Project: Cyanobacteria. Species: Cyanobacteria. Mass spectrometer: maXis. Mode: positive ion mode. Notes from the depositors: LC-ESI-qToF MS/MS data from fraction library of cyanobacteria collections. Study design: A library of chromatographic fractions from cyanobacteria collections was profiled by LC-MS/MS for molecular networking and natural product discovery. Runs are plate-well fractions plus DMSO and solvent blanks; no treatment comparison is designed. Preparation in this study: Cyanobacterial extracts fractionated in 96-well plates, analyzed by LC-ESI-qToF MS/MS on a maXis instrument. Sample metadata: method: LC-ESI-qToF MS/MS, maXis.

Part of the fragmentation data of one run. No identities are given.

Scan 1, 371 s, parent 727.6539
165.068 (63), 225.074 (63), 226.956 (79), 226.983 (81), 238.086 (67), 275.147 (86), 306.896 (68), 308.194 (71), 317.712 (67), 326.914 (70), 365.304 (67), 409.174 (100), 411.205 (97), 514.188 (84), 527.305 (81), 593.027 (78), 622.500 (71), 647.164 (71)

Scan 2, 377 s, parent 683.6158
137.060 (66), 207.096 (75), 226.952 (71), 269.128 (73), 325.117 (68), 327.176 (82), 348.320 (69), 407.248 (79), 447.179 (78), 548.438 (75), 555.778 (79), 567.084 (68), 572.831 (68), 597.317 (100), 615.016 (71), 625.601 (72), 628.661 (72), 646.288 (71)

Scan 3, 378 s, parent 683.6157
191.066 (55), 195.100 (67), 205.051 (55), 269.014 (58), 285.061 (67), 288.143 (62), 320.228 (51), 342.169 (56), 359.209 (55), 414.176 (55), 456.696 (74), 522.787 (100), 551.364 (66), 553.810 (64), 605.016 (70), 621.438 (63), 640.822 (59), 657.307 (52)

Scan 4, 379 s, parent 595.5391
169.091 (100), 199.091 (95), 215.068 (66), 215.089 (64), 223.060 (72), 251.127 (66), 271.109 (73), 286.312 (70), 323.136 (83), 351.145 (72), 360.233 (67), 393.135 (69), 406.197 (66), 473.131 (72), 509.292 (86), 513.159 (64), 520.151 (89), 553.305 (64)

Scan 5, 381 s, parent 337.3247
149.093 (100), 150.097 (13), 167.097 (6), 193.118 (10), 194.125 (24), 223.128 (13), 235.133 (21), 236.134 (17), 239.128 (6), 249.143 (8), 250.150 (6), 257.144 (10), 258.279 (6), 263.163 (17), 307.225 (15), 316.186 (7), 319.223 (18), 335.217 (10)

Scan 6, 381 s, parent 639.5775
126.085 (64), 172.066 (56), 199.097 (56), 239.090 (55), 247.179 (55), 261.148 (58), 302.184 (68), 317.130 (71), 320.199 (55), 324.149 (62), 325.218 (57), 326.184 (61), 339.113 (60), 341.208 (77), 365.170 (57), 523.378 (62), 553.291 (100), 567.309 (65)

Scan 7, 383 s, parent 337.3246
138.064 (4), 149.093 (47), 151.071 (4), 194.125 (23), 221.110 (4), 223.128 (6), 223.166 (4), 235.131 (100), 236.132 (15), 249.144 (6), 251.130 (4), 258.276 (4), 263.159 (5), 269.140 (5), 279.231 (5), 307.228 (6), 319.222 (16), 335.220 (7)

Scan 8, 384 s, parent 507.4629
155.068 (65), 161.136 (71), 219.081 (64), 257.104 (100), 281.998 (71), 287.157 (65), 288.921 (65), 291.116 (61), 292.176 (74), 303.129 (62), 338.736 (80), 360.214 (59), 371.206 (61), 398.375 (59), 443.253 (58), 454.218 (64), 467.336 (57), 504.319 (64)

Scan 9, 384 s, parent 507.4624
112.048 (52), 140.070 (71), 170.081 (54), 174.999 (48), 226.081 (52), 243.120 (100), 250.056 (49), 257.105 (74), 259.114 (58), 272.087 (49), 288.126 (65), 331.191 (62), 353.153 (51), 377.060 (51), 413.043 (55), 431.205 (50), 433.141 (50), 460.198 (50)

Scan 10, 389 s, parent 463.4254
134.100 (70), 159.063 (80), 171.058 (83), 177.124 (64), 188.063 (100), 193.095 (66), 199.122 (70), 215.087 (73), 219.214 (69), 239.085 (67), 247.095 (78), 257.115 (66), 269.993 (75), 337.158 (83), 341.127 (75), 416.146 (67), 431.345 (67), 434.263 (92)

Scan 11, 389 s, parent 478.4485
153.065 (56), 162.010 (62), 199.063 (70), 207.096 (51), 230.080 (51), 231.041 (62), 243.027 (51), 247.129 (58), 261.142 (54), 301.137 (63), 303.923 (53), 313.174 (58), 353.199 (74), 419.196 (64), 434.259 (100), 449.274 (73), 450.298 (75), 476.404 (70)

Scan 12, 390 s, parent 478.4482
162.131 (19), 215.179 (17), 217.073 (19), 248.094 (19), 279.232 (30), 289.083 (19), 304.003 (18), 305.250 (19), 322.021 (21), 331.183 (20), 335.185 (38), 405.203 (18), 431.210 (22), 434.258 (100), 436.259 (26), 436.975 (18), 449.280 (28), 476.270 (17)

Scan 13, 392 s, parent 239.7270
96.086 (22), 97.967 (22), 154.112 (53), 163.887 (29), 165.058 (23), 165.104 (79), 171.980 (27), 177.170 (23), 179.140 (24), 180.985 (30), 190.096 (26), 195.066 (26), 196.102 (26), 204.116 (55), 215.051 (25), 218.134 (100), 225.141 (53), 229.073 (29)

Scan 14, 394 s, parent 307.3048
119.091 (34), 135.125 (38), 137.096 (33), 161.031 (45), 163.144 (40), 175.144 (55), 211.062 (40), 215.062 (34), 225.220 (38), 229.071 (35), 237.153 (34), 247.915 (34), 273.184 (50), 288.197 (40), 288.241 (37), 305.112 (35), 305.157 (100), 305.208 (83)

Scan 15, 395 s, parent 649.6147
93.000 (4), 109.102 (4), 207.098 (66), 208.101 (6), 229.069 (9), 269.105 (4), 277.082 (5), 305.170 (6), 335.277 (5), 336.258 (5), 337.234 (100), 338.237 (18), 339.245 (6), 353.203 (10), 371.207 (9), 410.089 (4), 436.227 (5), 507.294 (4)

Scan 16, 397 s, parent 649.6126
149.060 (4), 149.094 (5), 151.154 (4), 165.089 (9), 207.098 (49), 208.106 (9), 235.133 (4), 279.036 (5), 312.158 (5), 317.209 (5), 319.221 (4), 335.189 (11), 337.234 (100), 338.238 (31), 339.238 (4), 353.200 (9), 354.250 (4), 371.211 (6)

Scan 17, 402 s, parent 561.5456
116.997 (89), 161.916 (72), 175.996 (85), 231.105 (77), 235.130 (84), 237.056 (75), 238.071 (70), 269.020 (69), 275.125 (87), 276.198 (69), 312.095 (100), 320.855 (72), 350.895 (79), 391.354 (82), 404.920 (77), 424.906 (84), 520.325 (70), 559.595 (70)

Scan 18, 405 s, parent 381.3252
107.011 (36), 122.039 (18), 139.036 (12), 177.084 (14), 179.104 (17), 180.113 (23), 181.113 (17), 191.101 (14), 193.083 (14), 208.141 (27), 221.114 (26), 235.132 (47), 236.136 (23), 247.131 (55), 265.140 (100), 266.145 (21), 270.318 (19), 293.138 (23)

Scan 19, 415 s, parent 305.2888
107.084 (44), 134.931 (44), 146.109 (51), 173.130 (53), 188.148 (42), 201.158 (45), 206.158 (41), 211.202 (42), 223.192 (46), 241.801 (60), 243.990 (46), 256.950 (57), 265.135 (41), 276.172 (49), 290.899 (57), 302.199 (46), 303.137 (65), 303.196 (100)

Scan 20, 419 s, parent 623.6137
163.111 (4), 180.112 (5), 221.114 (35), 222.116 (11), 223.188 (4), 224.120 (3), 265.063 (3), 293.160 (3), 305.204 (4), 321.182 (8), 323.218 (100), 324.221 (26), 325.218 (8), 326.213 (4), 327.105 (4), 327.232 (4), 384.184 (3), 573.747 (3)

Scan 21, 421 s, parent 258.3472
121.097 (60), 131.083 (54), 134.105 (48), 155.974 (50), 165.161 (46), 180.983 (49), 183.120 (49), 189.165 (100), 208.186 (53), 210.096 (59), 212.056 (46), 215.200 (55), 223.111 (45), 239.055 (46), 241.263 (49), 242.203 (57), 256.263 (46), 256.720 (47)

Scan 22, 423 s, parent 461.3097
124.861 (5), 133.099 (5), 187.148 (5), 257.940 (5), 278.252 (5), 307.256 (4), 328.986 (5), 335.251 (5), 339.135 (7), 339.238 (5), 345.203 (5), 356.072 (5), 356.116 (100), 357.122 (34), 357.173 (6), 358.112 (12), 428.216 (5), 457.671 (5)

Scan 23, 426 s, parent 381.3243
46.037 (6), 100.073 (5), 117.870 (5), 126.022 (5), 145.940 (5), 151.041 (5), 180.109 (6), 187.042 (6), 208.122 (5), 209.114 (100), 210.118 (10), 227.123 (6), 272.159 (6), 279.160 (9), 295.118 (5), 324.017 (5), 339.106 (5), 379.244 (13)

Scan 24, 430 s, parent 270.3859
135.051 (72), 137.903 (73), 144.839 (67), 156.850 (69), 166.868 (67), 187.145 (77), 194.200 (63), 201.112 (69), 205.116 (64), 211.086 (100), 223.165 (63), 233.964 (64), 244.102 (91), 248.903 (67), 250.239 (66), 252.956 (81), 253.152 (69), 255.860 (69)

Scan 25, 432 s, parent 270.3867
107.081 (66), 122.054 (65), 125.097 (62), 133.980 (69), 141.160 (69), 155.105 (68), 155.155 (79), 155.976 (73), 158.038 (73), 161.135 (68), 170.026 (76), 171.102 (72), 199.873 (76), 199.991 (77), 231.057 (66), 232.936 (100), 237.225 (66), 250.164 (83)

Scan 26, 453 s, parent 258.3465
107.086 (82), 118.872 (59), 135.118 (77), 148.082 (85), 157.097 (54), 162.974 (49), 165.156 (65), 180.953 (61), 181.084 (59), 185.131 (55), 188.069 (75), 197.022 (61), 230.872 (49), 233.945 (72), 239.175 (59), 246.895 (51), 256.261 (100)

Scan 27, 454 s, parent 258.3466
113.060 (37), 133.097 (31), 140.143 (31), 141.047 (31), 158.885 (30), 176.027 (34), 190.799 (32), 197.059 (28), 201.096 (39), 203.121 (33), 207.173 (52), 217.946 (36), 218.937 (30), 226.851 (34), 226.941 (35), 236.157 (34), 240.093 (30), 256.265 (100)

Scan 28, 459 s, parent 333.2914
107.006 (12), 178.095 (30), 179.098 (8), 189.086 (10), 193.085 (5), 207.097 (8), 210.085 (9), 216.117 (5), 219.097 (8), 224.934 (5), 233.114 (65), 234.117 (15), 236.068 (5), 313.173 (6), 315.194 (5), 328.939 (5), 331.187 (8), 331.225 (100)

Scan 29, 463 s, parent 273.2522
96.088 (9), 117.088 (11), 122.102 (9), 123.080 (11), 133.099 (9), 143.141 (10), 189.165 (22), 207.176 (25), 210.195 (10), 212.207 (27), 213.208 (10), 229.219 (33), 230.219 (100), 230.264 (9), 231.222 (13), 232.236 (10), 248.231 (15), 249.233 (10)

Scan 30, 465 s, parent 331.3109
103.981 (26), 111.119 (25), 179.106 (25), 231.892 (25), 233.113 (100), 247.897 (27), 267.165 (62), 268.166 (46), 273.179 (42), 284.215 (33), 285.173 (36), 290.753 (38), 303.182 (44), 304.189 (29), 310.231 (29), 315.213 (28), 329.179 (39), 329.241 (40)

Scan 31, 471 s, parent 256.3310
57.964 (71), 67.010 (93), 117.001 (79), 127.077 (93), 141.127 (75), 142.150 (82), 144.999 (98), 149.128 (73), 166.087 (77), 182.925 (77), 189.157 (77), 194.134 (100), 202.987 (86), 207.176 (79), 211.210 (79), 221.118 (95), 225.121 (79), 248.047 (86)

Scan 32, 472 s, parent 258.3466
80.992 (4), 86.974 (5), 95.084 (5), 112.958 (6), 113.133 (5), 121.100 (5), 139.036 (5), 153.122 (5), 170.013 (5), 184.974 (5), 189.167 (4), 197.123 (5), 204.086 (5), 207.173 (5), 238.040 (5), 256.226 (5), 256.263 (100), 256.299 (8)

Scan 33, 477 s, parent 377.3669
133.090 (69), 145.942 (57), 147.944 (61), 170.003 (54), 229.079 (64), 243.940 (58), 249.151 (65), 277.191 (53), 285.175 (54), 309.131 (73), 319.193 (65), 329.162 (64), 335.153 (62), 352.029 (57), 353.169 (59), 375.203 (68), 375.253 (100), 375.370 (69)

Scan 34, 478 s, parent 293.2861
92.983 (58), 117.083 (39), 142.122 (38), 147.084 (58), 149.023 (43), 151.115 (64), 158.965 (92), 160.134 (100), 167.071 (44), 211.017 (65), 229.089 (39), 251.194 (39), 254.148 (53), 261.187 (40), 263.236 (37), 273.221 (76), 279.146 (55), 285.172 (41)

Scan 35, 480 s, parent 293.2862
95.047 (23), 140.108 (25), 145.038 (23), 158.963 (25), 160.132 (100), 163.144 (22), 215.106 (22), 219.208 (23), 225.125 (25), 226.948 (37), 246.070 (28), 251.194 (42), 264.150 (24), 272.189 (22), 274.225 (22), 284.198 (30), 287.168 (25), 291.147 (54)

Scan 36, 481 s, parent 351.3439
149.094 (70), 170.886 (9), 195.172 (10), 208.141 (27), 221.117 (9), 226.156 (11), 237.145 (14), 249.145 (100), 250.151 (26), 263.158 (9), 267.168 (17), 285.174 (24), 331.299 (11), 332.213 (16), 333.242 (11), 334.237 (12), 349.186 (19), 349.237 (12)

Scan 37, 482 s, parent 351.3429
149.093 (21), 235.163 (8), 248.134 (7), 249.144 (100), 250.146 (16), 251.157 (7), 267.161 (7), 273.177 (8), 285.171 (7), 290.165 (6), 299.861 (5), 300.144 (6), 303.183 (7), 313.350 (5), 315.962 (5), 333.237 (10), 349.030 (5), 349.183 (21)

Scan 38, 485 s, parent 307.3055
104.001 (18), 111.042 (17), 211.963 (24), 213.210 (19), 220.178 (23), 223.126 (17), 235.167 (23), 261.244 (18), 264.937 (21), 266.201 (30), 266.282 (20), 268.165 (24), 277.178 (24), 277.231 (22), 290.861 (20), 291.139 (21), 305.156 (100), 305.202 (34)

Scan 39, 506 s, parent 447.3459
166.106 (76), 169.040 (59), 173.078 (75), 177.114 (67), 181.009 (59), 226.953 (81), 243.950 (55), 280.195 (60), 314.857 (65), 366.134 (56), 376.821 (69), 403.152 (64), 408.467 (61), 411.307 (55), 418.251 (99), 424.919 (64), 429.085 (53), 445.286 (100)

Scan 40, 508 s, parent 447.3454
133.070 (53), 169.038 (48), 171.036 (40), 257.927 (47), 279.195 (100), 280.224 (36), 376.312 (39), 377.675 (42), 384.726 (43), 386.207 (37), 397.011 (44), 400.165 (46), 401.037 (36), 410.117 (50), 411.323 (38), 444.442 (41), 445.299 (46), 445.774 (53)

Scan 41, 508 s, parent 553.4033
109.026 (64), 145.110 (70), 200.047 (62), 220.932 (61), 240.087 (69), 251.200 (79), 281.241 (79), 282.069 (84), 285.111 (79), 352.902 (75), 362.931 (75), 375.143 (61), 420.188 (54), 465.339 (79), 482.522 (61), 507.228 (57), 551.339 (100), 551.622 (62)

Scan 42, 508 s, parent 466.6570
147.084 (84), 214.246 (73), 271.320 (73), 277.108 (73), 280.227 (71), 305.136 (71), 337.854 (73), 355.183 (84), 372.719 (75), 397.142 (90), 401.097 (100), 460.903 (73), 462.746 (86), 464.202 (53)

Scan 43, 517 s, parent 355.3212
117.072 (42), 137.096 (47), 143.089 (55), 161.021 (44), 181.090 (47), 220.931 (63), 241.145 (43), 288.923 (100), 306.932 (42), 307.203 (46), 307.866 (51), 308.293 (44), 312.833 (50), 327.220 (45), 331.311 (44), 335.294 (56), 352.290 (42), 355.326 (51)

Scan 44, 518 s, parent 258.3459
95.082 (70), 99.117 (91), 111.042 (73), 120.092 (98), 121.060 (71), 121.935 (89), 125.093 (68), 131.954 (87), 154.044 (71), 178.987 (98), 240.265 (77), 243.950 (100), 256.259 (79), 256.294 (75)

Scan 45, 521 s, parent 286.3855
134.986 (14), 141.094 (20), 149.125 (20), 158.966 (16), 169.101 (19), 171.097 (14), 218.917 (16), 220.932 (12), 221.092 (20), 223.748 (18), 245.135 (15), 260.252 (16), 266.000 (22), 267.212 (20), 268.312 (23), 284.298 (100)

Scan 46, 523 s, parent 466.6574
195.094 (64), 226.957 (54), 235.127 (66), 243.288 (100), 262.919 (58), 303.185 (55), 338.055 (80), 351.331 (70), 365.167 (54), 377.834 (71), 383.011 (54), 400.225 (62), 425.383 (61), 437.825 (58), 461.202 (59), 464.225 (87), 464.289 (76), 464.447 (57)

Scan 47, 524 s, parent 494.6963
133.095 (27), 220.932 (49), 221.933 (25), 226.949 (55), 242.281 (27), 257.135 (24), 265.161 (24), 266.147 (26), 282.999 (25), 288.922 (100), 289.929 (25), 335.208 (24), 340.159 (25), 356.914 (25), 423.174 (25), 430.913 (26), 451.740 (24), 492.547 (34)

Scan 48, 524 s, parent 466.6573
109.100 (42), 128.950 (36), 133.835 (35), 158.963 (44), 158.983 (39), 161.097 (40), 183.104 (50), 214.252 (38), 242.284 (100), 293.252 (46), 342.865 (45), 363.834 (41), 419.091 (45), 424.133 (37), 464.087 (39)

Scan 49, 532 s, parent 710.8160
152.062 (38), 162.111 (38), 226.948 (78), 229.082 (38), 268.958 (56), 307.161 (39), 409.319 (39), 436.061 (38), 440.886 (38), 446.338 (41), 460.396 (77), 461.416 (40), 471.985 (49), 474.417 (100), 475.420 (90), 476.413 (53), 540.342 (41), 585.102 (41)

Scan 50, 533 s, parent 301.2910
95.083 (8), 129.072 (10), 135.118 (8), 153.124 (8), 163.152 (9), 182.210 (6), 239.235 (16), 240.240 (16), 241.245 (7), 257.245 (24), 258.250 (100), 259.254 (13), 259.287 (8), 260.260 (6), 273.138 (9), 276.262 (12), 297.190 (7), 299.183 (6)

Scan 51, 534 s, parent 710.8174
145.105 (13), 158.965 (13), 176.006 (12), 215.147 (11), 222.909 (14), 236.145 (30), 298.172 (12), 301.224 (13), 313.090 (13), 415.355 (15), 460.401 (33), 461.405 (13), 474.416 (100), 475.423 (27), 620.503 (21), 647.428 (12), 707.587 (15), 708.604 (26)

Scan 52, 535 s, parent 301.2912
124.118 (10), 125.092 (6), 133.083 (5), 136.119 (5), 160.141 (5), 197.000 (5), 211.063 (5), 220.214 (5), 222.238 (6), 240.238 (27), 241.243 (7), 244.124 (5), 254.253 (5), 257.245 (20), 258.251 (100), 259.255 (9), 276.260 (23), 285.273 (5)

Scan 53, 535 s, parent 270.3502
128.145 (62), 147.906 (84), 170.109 (73), 189.214 (80), 195.960 (100), 203.041 (66), 207.173 (66), 241.853 (70), 248.144 (79), 252.084 (68), 268.166 (70), 268.189 (86)

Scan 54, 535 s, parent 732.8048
140.068 (7), 197.056 (7), 301.211 (14), 317.269 (7), 407.357 (7), 454.169 (7), 457.292 (9), 474.412 (14), 478.344 (8), 500.443 (7), 643.536 (11), 645.541 (100), 646.547 (38), 647.533 (14), 658.573 (43), 659.576 (20), 669.973 (7), 730.598 (8)

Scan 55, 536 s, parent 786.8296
209.120 (21), 286.225 (19), 294.234 (23), 295.192 (29), 313.203 (35), 345.112 (20), 400.289 (22), 413.357 (21), 413.420 (25), 437.184 (40), 438.183 (19), 532.457 (34), 542.969 (20), 544.453 (22), 647.421 (23), 699.556 (100), 700.558 (45), 712.581 (44)

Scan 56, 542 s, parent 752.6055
102.082 (9), 144.105 (9), 226.954 (10), 388.862 (8), 473.950 (9), 566.928 (9), 616.157 (8), 683.430 (8), 693.337 (14), 709.380 (100), 710.327 (8), 710.383 (52), 711.377 (72), 712.379 (20), 713.386 (18), 750.455 (13), 750.508 (19), 750.654 (8)

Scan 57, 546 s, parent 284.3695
125.097 (64), 154.044 (83), 158.118 (62), 163.146 (69), 169.117 (73), 176.114 (64), 178.164 (70), 216.922 (100), 223.132 (70), 229.092 (70), 240.273 (77), 243.226 (75), 247.245 (69), 266.253 (67), 266.753 (64), 269.150 (64), 279.921 (80), 282.282 (77)

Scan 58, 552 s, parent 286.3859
163.987 (22), 168.962 (18), 177.170 (22), 195.122 (17), 201.949 (18), 207.202 (17), 209.108 (23), 216.937 (26), 220.935 (29), 238.010 (17), 245.887 (19), 248.163 (18), 263.029 (17), 269.295 (17), 270.177 (19), 274.907 (19), 284.294 (100), 284.331 (58)

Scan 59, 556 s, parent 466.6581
140.077 (47), 213.170 (43), 214.258 (50), 225.077 (41), 230.905 (40), 242.289 (100), 270.324 (56), 296.306 (41), 347.293 (38), 369.870 (48), 448.366 (46), 460.168 (37), 463.791 (44)

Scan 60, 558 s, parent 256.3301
74.974 (34), 103.072 (24), 117.091 (34), 125.100 (25), 135.845 (27), 158.161 (29), 165.122 (24), 175.983 (34), 177.165 (36), 181.044 (25), 189.165 (23), 190.168 (27), 201.844 (28), 219.208 (48), 219.910 (25), 220.888 (24), 223.873 (35), 238.247 (100)

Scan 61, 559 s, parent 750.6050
158.960 (11), 168.065 (12), 184.069 (11), 226.951 (22), 318.916 (10), 333.069 (9), 482.964 (10), 489.191 (10), 693.347 (10), 694.349 (13), 696.980 (9), 709.382 (100), 710.381 (71), 711.377 (48), 712.388 (19), 713.388 (10), 748.647 (14), 750.611 (14)

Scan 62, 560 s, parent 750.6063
158.969 (10), 226.948 (9), 331.093 (10), 335.244 (11), 367.086 (10), 369.970 (11), 375.073 (10), 438.299 (10), 525.899 (10), 615.155 (9), 663.574 (9), 693.356 (18), 706.440 (11), 709.378 (100), 710.383 (29), 711.375 (67), 712.378 (22), 713.376 (14)

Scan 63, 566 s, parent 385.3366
100.073 (42), 172.006 (40), 175.930 (47), 214.167 (30), 235.115 (37), 301.179 (46), 308.240 (33), 315.221 (47), 317.138 (32), 343.871 (35), 348.034 (39), 368.337 (30), 382.437 (53), 383.176 (28), 383.279 (100), 383.336 (35), 383.444 (21)

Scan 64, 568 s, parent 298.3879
123.116 (4), 129.101 (5), 181.047 (4), 207.970 (5), 210.229 (5), 220.932 (5), 222.983 (5), 233.829 (6), 240.160 (6), 256.263 (100), 257.267 (17), 258.284 (10), 259.284 (4), 262.285 (4), 274.277 (5), 296.306 (8)

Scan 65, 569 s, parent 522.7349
90.975 (44), 153.169 (49), 167.092 (46), 184.893 (53), 226.949 (38), 235.094 (43), 270.986 (36), 341.890 (38), 354.996 (67), 383.822 (41), 389.169 (38), 453.336 (37), 471.805 (43), 478.510 (40), 479.324 (51), 480.266 (43), 519.341 (38), 520.579 (100)

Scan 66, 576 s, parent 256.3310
90.958 (76), 123.116 (66), 124.116 (81), 148.128 (100), 153.911 (84), 162.997 (69), 174.145 (81), 183.909 (64), 189.159 (86), 195.918 (83), 197.022 (84), 211.222 (79), 231.059 (67), 233.057 (66), 238.252 (86), 239.144 (67), 240.265 (69), 247.192 (81)

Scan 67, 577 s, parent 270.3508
132.987 (74), 189.157 (80), 189.992 (88), 211.063 (88), 229.884 (80), 234.085 (100), 237.151 (84), 249.874 (76), 268.159 (96)

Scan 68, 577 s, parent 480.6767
140.957 (100), 207.093 (69), 256.306 (96), 276.936 (75), 298.220 (73), 387.204 (84), 413.262 (73), 477.395 (53), 478.526 (88)

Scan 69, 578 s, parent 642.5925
109.100 (54), 191.099 (36), 226.949 (68), 288.934 (44), 307.894 (37), 308.166 (36), 336.258 (41), 362.930 (38), 424.288 (54), 424.837 (44), 430.780 (41), 510.841 (38), 638.402 (48), 639.402 (65), 640.428 (80), 640.727 (39), 640.910 (45), 640.949 (100)

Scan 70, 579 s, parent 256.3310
47.961 (73), 111.121 (93), 111.975 (87), 117.963 (67), 146.838 (65), 163.149 (62), 185.887 (67), 189.085 (69), 192.877 (71), 195.909 (100), 211.225 (80), 212.114 (71), 219.096 (75), 219.205 (67), 237.188 (98), 240.265 (85)

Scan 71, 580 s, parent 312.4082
94.122 (58), 127.153 (100), 137.126 (93), 175.036 (62), 201.101 (63), 270.282 (82), 272.908 (73), 279.232 (68), 280.037 (75), 298.994 (68), 310.322 (83), 310.701 (92)

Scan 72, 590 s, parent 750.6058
158.962 (8), 160.966 (8), 163.147 (7), 226.946 (7), 496.937 (8), 521.332 (7), 554.209 (8), 613.094 (7), 661.533 (7), 693.345 (14), 694.350 (7), 696.346 (10), 709.379 (100), 710.385 (35), 711.379 (74), 712.379 (29), 748.599 (9), 750.611 (9)

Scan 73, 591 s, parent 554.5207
200.954 (30), 285.928 (30), 365.311 (30), 376.813 (41), 438.758 (28), 439.320 (31), 480.548 (26), 524.376 (30), 543.880 (31), 544.401 (29), 551.302 (37), 551.341 (54), 551.636 (100), 552.343 (29), 552.386 (36), 552.547 (25), 552.642 (27), 552.986 (26)

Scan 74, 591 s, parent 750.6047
196.885 (6), 226.954 (8), 374.919 (5), 475.936 (6), 491.188 (5), 618.119 (5), 625.358 (5), 693.340 (7), 694.339 (8), 695.328 (7), 709.381 (100), 710.382 (49), 711.379 (57), 712.380 (25), 746.864 (6), 747.236 (5), 748.684 (6), 750.609 (6)
